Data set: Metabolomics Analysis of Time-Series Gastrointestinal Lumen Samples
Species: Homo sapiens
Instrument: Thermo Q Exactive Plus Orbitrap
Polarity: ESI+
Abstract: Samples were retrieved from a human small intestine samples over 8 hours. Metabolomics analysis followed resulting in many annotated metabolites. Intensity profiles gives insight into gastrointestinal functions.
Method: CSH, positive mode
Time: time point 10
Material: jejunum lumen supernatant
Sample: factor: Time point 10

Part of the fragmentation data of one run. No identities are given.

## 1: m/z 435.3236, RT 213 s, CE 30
mass/charge | RA
--- | ---
127.273 | 70
161.392 | 54
218.778 | 53
258.558 | 55
304.189 | 100
346.622 | 54

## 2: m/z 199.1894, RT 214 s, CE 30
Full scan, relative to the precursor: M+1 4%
mass/charge | RA
--- | ---
74.097 | 1
84.089 | 1
199.190 | 100

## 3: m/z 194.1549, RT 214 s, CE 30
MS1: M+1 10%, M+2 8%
mass/charge | RA
--- | ---
98.060 | 1
135.045 | 5
194.155 | 100

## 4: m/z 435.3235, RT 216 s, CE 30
mass/charge | RA
--- | ---
150.081 | 75
200.927 | 100
294.587 | 94

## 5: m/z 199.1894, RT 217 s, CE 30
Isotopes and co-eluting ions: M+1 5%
mass/charge | RA
--- | ---
74.097 | 1
199.189 | 100

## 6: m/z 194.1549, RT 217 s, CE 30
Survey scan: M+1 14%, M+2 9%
mass/charge | RA
--- | ---
98.060 | 1
135.045 | 4
194.155 | 100

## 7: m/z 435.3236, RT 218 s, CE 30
mass/charge | RA
--- | ---
99.959 | 23
133.866 | 25
173.004 | 26
198.058 | 100

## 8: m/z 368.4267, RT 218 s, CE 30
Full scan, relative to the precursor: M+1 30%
mass/charge | RA
--- | ---
92.102 | 1
368.427 | 100

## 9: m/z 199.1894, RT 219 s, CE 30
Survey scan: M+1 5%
mass/charge | RA
--- | ---
74.097 | 1
100.076 | 1
199.189 | 100

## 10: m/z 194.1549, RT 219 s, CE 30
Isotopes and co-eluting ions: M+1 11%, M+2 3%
mass/charge | RA
--- | ---
98.060 | 1
135.045 | 4
194.155 | 100

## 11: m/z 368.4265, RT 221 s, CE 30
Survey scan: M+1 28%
mass/charge | RA
--- | ---
92.109 | 1
197.369 | 3
233.933 | 1
368.426 | 100

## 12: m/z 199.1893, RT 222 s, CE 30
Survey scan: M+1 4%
mass/charge | RA
--- | ---
74.097 | 1
199.190 | 100

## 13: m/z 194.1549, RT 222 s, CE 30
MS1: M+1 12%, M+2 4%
mass/charge | RA
--- | ---
98.060 | 1
135.044 | 4
194.155 | 100

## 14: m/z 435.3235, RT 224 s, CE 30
mass/charge | RA
--- | ---
198.136 | 51
198.156 | 100
227.096 | 38
304.196 | 33

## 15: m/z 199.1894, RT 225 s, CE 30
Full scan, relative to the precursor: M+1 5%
mass/charge | RA
--- | ---
74.097 | 1
199.190 | 100

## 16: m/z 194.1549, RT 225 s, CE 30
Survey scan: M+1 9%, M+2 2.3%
mass/charge | RA
--- | ---
98.060 | 1
104.071 | 1
135.045 | 5
194.155 | 100

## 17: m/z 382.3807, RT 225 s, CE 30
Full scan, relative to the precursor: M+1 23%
mass/charge | RA
--- | ---
79.951 | 73
90.822 | 82
100.655 | 89
120.169 | 79
147.514 | 77
187.922 | 80
304.366 | 100
369.527 | 76

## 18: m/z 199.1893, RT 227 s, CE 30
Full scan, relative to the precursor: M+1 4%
mass/charge | RA
--- | ---
74.096 | 1
199.189 | 100

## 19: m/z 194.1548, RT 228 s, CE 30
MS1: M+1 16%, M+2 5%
mass/charge | RA
--- | ---
98.060 | 1
135.045 | 4
194.155 | 100

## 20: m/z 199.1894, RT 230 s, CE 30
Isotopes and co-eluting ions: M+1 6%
mass/charge | RA
--- | ---
74.097 | 1
83.086 | 1
199.189 | 100

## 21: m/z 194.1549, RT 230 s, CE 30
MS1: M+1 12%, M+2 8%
mass/charge | RA
--- | ---
98.060 | 1
135.044 | 4
194.155 | 100

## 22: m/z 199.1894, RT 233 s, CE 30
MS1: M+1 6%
mass/charge | RA
--- | ---
74.097 | 1
83.086 | 1
98.105 | 1
199.189 | 100

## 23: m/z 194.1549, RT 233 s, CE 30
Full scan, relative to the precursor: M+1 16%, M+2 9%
mass/charge | RA
--- | ---
98.060 | 1
135.045 | 3
194.155 | 100

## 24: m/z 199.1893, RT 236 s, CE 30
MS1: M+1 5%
mass/charge | RA
--- | ---
74.097 | 1
83.086 | 1
199.189 | 100

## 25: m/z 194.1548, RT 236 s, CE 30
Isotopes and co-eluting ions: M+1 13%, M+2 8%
mass/charge | RA
--- | ---
84.045 | 1
98.060 | 1
135.045 | 4
194.155 | 100

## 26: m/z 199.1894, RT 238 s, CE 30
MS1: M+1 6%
mass/charge | RA
--- | ---
74.097 | 1
199.189 | 100

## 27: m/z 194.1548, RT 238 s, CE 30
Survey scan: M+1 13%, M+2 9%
mass/charge | RA
--- | ---
98.060 | 1
135.044 | 4
194.155 | 100

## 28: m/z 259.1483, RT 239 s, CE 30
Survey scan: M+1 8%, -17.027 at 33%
mass/charge | RA
--- | ---
141.980 | 94
233.132 | 100
235.740 | 98

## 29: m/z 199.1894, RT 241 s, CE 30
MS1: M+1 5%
mass/charge | RA
--- | ---
74.097 | 1
199.189 | 100

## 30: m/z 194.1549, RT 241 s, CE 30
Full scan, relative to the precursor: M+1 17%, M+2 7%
mass/charge | RA
--- | ---
135.045 | 4
194.155 | 100

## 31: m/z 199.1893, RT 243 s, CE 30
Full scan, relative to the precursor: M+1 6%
mass/charge | RA
--- | ---
74.097 | 1
83.086 | 1
199.189 | 100

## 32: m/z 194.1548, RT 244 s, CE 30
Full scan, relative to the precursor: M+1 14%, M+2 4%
mass/charge | RA
--- | ---
98.060 | 1
135.045 | 5
194.155 | 100

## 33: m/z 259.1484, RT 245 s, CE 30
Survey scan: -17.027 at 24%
mass/charge | RA
--- | ---
75.430 | 58
91.138 | 64
93.371 | 60
202.564 | 100

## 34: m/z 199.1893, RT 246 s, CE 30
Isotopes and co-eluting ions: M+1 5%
mass/charge | RA
--- | ---
74.097 | 1
83.086 | 1
199.189 | 100

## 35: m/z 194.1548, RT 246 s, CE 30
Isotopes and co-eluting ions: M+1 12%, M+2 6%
mass/charge | RA
--- | ---
98.060 | 1
135.045 | 4
194.155 | 100

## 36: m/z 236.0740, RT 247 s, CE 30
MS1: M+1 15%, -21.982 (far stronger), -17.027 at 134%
mass/charge | RA
--- | ---
95.049 | 8
104.071 | 39
141.001 | 25
219.049 | 100
236.074 | 8

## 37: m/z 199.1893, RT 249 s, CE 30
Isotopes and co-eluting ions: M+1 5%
mass/charge | RA
--- | ---
74.097 | 1
84.089 | 1
100.076 | 1
199.189 | 100

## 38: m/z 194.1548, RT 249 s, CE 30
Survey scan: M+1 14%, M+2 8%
mass/charge | RA
--- | ---
98.060 | 1
135.045 | 4
194.155 | 100

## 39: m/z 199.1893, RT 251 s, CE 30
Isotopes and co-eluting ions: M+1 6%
mass/charge | RA
--- | ---
74.097 | 1
83.086 | 1
111.117 | 1
199.189 | 100

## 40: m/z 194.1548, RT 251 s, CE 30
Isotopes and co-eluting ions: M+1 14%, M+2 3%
mass/charge | RA
--- | ---
135.045 | 4
194.155 | 100

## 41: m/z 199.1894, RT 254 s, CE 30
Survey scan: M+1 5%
mass/charge | RA
--- | ---
74.097 | 1
83.086 | 1
84.089 | 1
199.189 | 100

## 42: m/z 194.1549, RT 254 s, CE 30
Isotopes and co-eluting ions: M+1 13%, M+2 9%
mass/charge | RA
--- | ---
98.060 | 1
135.045 | 4
194.155 | 100

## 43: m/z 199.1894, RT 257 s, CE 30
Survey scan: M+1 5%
mass/charge | RA
--- | ---
74.097 | 1
199.189 | 100

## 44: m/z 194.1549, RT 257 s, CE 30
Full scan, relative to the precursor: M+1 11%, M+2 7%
mass/charge | RA
--- | ---
98.060 | 1
135.045 | 4
194.155 | 100

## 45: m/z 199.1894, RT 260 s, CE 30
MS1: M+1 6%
mass/charge | RA
--- | ---
74.097 | 1
83.086 | 1
100.076 | 1
199.189 | 100

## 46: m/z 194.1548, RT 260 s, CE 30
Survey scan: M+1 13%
mass/charge | RA
--- | ---
98.060 | 1
135.045 | 3
194.155 | 100

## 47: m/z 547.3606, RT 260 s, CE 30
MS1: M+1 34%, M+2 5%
mass/charge | RA
--- | ---
90.977 | 18
479.372 | 100

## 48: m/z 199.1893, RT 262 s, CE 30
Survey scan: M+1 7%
mass/charge | RA
--- | ---
74.097 | 1
199.189 | 100

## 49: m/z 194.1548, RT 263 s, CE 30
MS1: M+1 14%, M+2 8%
mass/charge | RA
--- | ---
98.060 | 1
135.045 | 4
194.155 | 100

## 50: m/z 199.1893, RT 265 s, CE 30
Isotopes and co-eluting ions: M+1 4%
mass/charge | RA
--- | ---
74.097 | 1
199.189 | 100

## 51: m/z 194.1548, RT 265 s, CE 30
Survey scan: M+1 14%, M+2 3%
mass/charge | RA
--- | ---
98.060 | 1
135.044 | 4
194.155 | 100

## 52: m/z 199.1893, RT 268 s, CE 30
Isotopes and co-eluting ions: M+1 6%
mass/charge | RA
--- | ---
74.097 | 1
199.189 | 100

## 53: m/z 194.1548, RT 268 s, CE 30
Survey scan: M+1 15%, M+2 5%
mass/charge | RA
--- | ---
98.060 | 1
135.045 | 4
194.155 | 100

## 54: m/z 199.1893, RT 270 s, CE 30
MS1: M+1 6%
mass/charge | RA
--- | ---
74.097 | 1
83.086 | 1
100.076 | 1
199.189 | 100

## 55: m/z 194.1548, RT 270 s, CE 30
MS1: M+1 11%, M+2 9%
mass/charge | RA
--- | ---
98.060 | 1
135.045 | 4
194.155 | 100

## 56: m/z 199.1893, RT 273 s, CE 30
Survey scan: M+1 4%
mass/charge | RA
--- | ---
74.097 | 1
199.189 | 100

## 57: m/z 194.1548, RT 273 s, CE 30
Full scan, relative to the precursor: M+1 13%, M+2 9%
mass/charge | RA
--- | ---
135.045 | 4
194.155 | 100

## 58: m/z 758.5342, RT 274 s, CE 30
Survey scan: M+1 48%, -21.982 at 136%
mass/charge | RA
--- | ---
184.074 | 4
476.277 | 100
758.534 | 63

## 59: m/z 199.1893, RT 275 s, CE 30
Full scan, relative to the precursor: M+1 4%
mass/charge | RA
--- | ---
74.097 | 1
199.189 | 100

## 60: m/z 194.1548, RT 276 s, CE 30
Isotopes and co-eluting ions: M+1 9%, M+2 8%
mass/charge | RA
--- | ---
98.061 | 1
135.045 | 4
194.155 | 100
